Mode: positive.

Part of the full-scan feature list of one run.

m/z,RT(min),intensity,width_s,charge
1122.448,0.79,7.8e1,2,-
1044.473,0.79,7.5e1,2,-
290.849,0.80,2.9e3,2,-
206.884,0.80,1.6e3,3,-
122.926,0.80,9.7e2,4,-
292.851,0.80,9.3e2,3,-
542.733,0.80,9.1e2,3,-
458.774,0.80,7.3e2,3,-
208.889,0.80,5.3e2,3,-
544.734,0.80,4.8e2,3,-
460.775,0.80,3.4e2,3,-
124.927,0.80,1.9e2,3,-
291.857,0.80,1.2e2,3,-
794.616,0.80,1.2e2,2,-
956.521,0.80,7.7e1,4,-
208.976,0.81,1.4e3,3,-
112.899,0.81,3.5e2,2,-
222.993,0.82,3.4e2,3,-
185.036,0.83,5.9e2,2,-
171.021,0.83,3.4e2,2,-
222.035,0.83,1.1e2,2,-
340.807,0.83,9.8e1,2,-
133.064,0.84,1.3e2,4,-
105.113,0.84,7.1e1,3,-
174.896,0.85,1.5e2,5,-
131.057,0.85,5.8e1,3,-
149.072,0.85,5.1e1,4,-
148.062,0.86,4.6e2,3,-
147.078,0.86,4.4e2,4,-
215.022,0.86,1.3e2,3,-
102.058,0.86,1.2e2,3,-
249.040,0.88,5.3e1,4,-
219.030,0.89,1.8e2,4,-
138.056,0.90,3.6e2,2,-
293.066,0.91,6.8e2,3,-
116.070,0.92,4.1e2,2,-
161.095,0.92,1.2e2,4,-
427.104,0.92,7.0e1,3,-
276.124,0.93,6.1e2,4,-
325.119,0.93,4.5e2,3,-
705.188,0.93,2.3e2,2,1
489.198,0.93,2.2e2,4,-
145.053,0.93,1.4e2,4,-
527.161,0.93,6.6e1,3,-
885.244,0.93,4.8e1,3,-
543.134,0.94,8.9e2,2,1
127.042,0.94,2.5e2,3,-
343.129,0.94,2.2e2,2,-
163.064,0.94,9.2e1,3,-
541.138,0.94,6.3e1,3,-
112.053,0.94,6.0e1,2,-
152.061,0.94,5.9e1,2,-
123.058,0.94,4.8e1,3,-
381.066,0.95,3.3e3,3,-
383.085,0.95,6.6e2,6,-
723.196,0.95,4.4e2,4,-
365.110,0.95,4.0e2,5,-
484.125,0.95,1.2e2,3,-
475.182,0.95,1.1e2,4,-
514.134,0.95,1.1e2,3,-
133.064,0.95,1.0e2,6,-
476.172,0.95,9.3e1,5,-
725.204,0.95,9.1e1,3,-
576.105,0.95,8.1e1,2,-
1408.422,0.95,7.6e1,3,-
382.086,0.96,8.2e2,7,-
738.151,0.96,1.2e2,4,1
558.090,0.96,5.1e1,3,-
673.175,0.96,5.0e1,3,-
460.209,0.96,1.8e2,3,-
797.137,0.96,9.8e1,3,-
1201.229,0.96,5.3e1,2,-
118.089,0.97,1.7e2,4,-
859.120,0.97,1.0e2,4,-
517.010,0.98,1.4e2,5,-
553.053,0.98,5.2e1,4,-
277.036,1.00,1.3e2,5,-
242.996,1.12,1.1e2,8,-
277.976,1.13,7.3e1,3,-
169.017,1.14,5.2e1,7,-
276.127,1.18,9.4e1,7,-
141.965,1.23,4.8e1,14,-
152.062,1.28,8.2e1,2,-
118.089,1.29,1.3e2,4,-
484.121,1.31,1.4e2,2,-
348.076,1.31,1.1e2,2,-
146.096,1.31,8.3e1,2,-
161.096,1.32,7.6e1,3,-
185.012,1.35,7.1e1,6,-
141.962,1.39,5.6e1,14,-
150.062,1.41,1.1e2,6,-
133.036,1.43,6.9e1,6,-
242.996,1.49,1.3e2,7,-
169.017,1.51,1.4e2,8,-
393.991,1.54,1.7e2,7,-
129.021,1.54,1.6e2,8,-
437.979,1.54,1.5e2,7,-
139.006,1.54,1.4e2,9,-
438.986,1.54,1.1e2,4,-
157.018,1.54,5.0e1,6,-
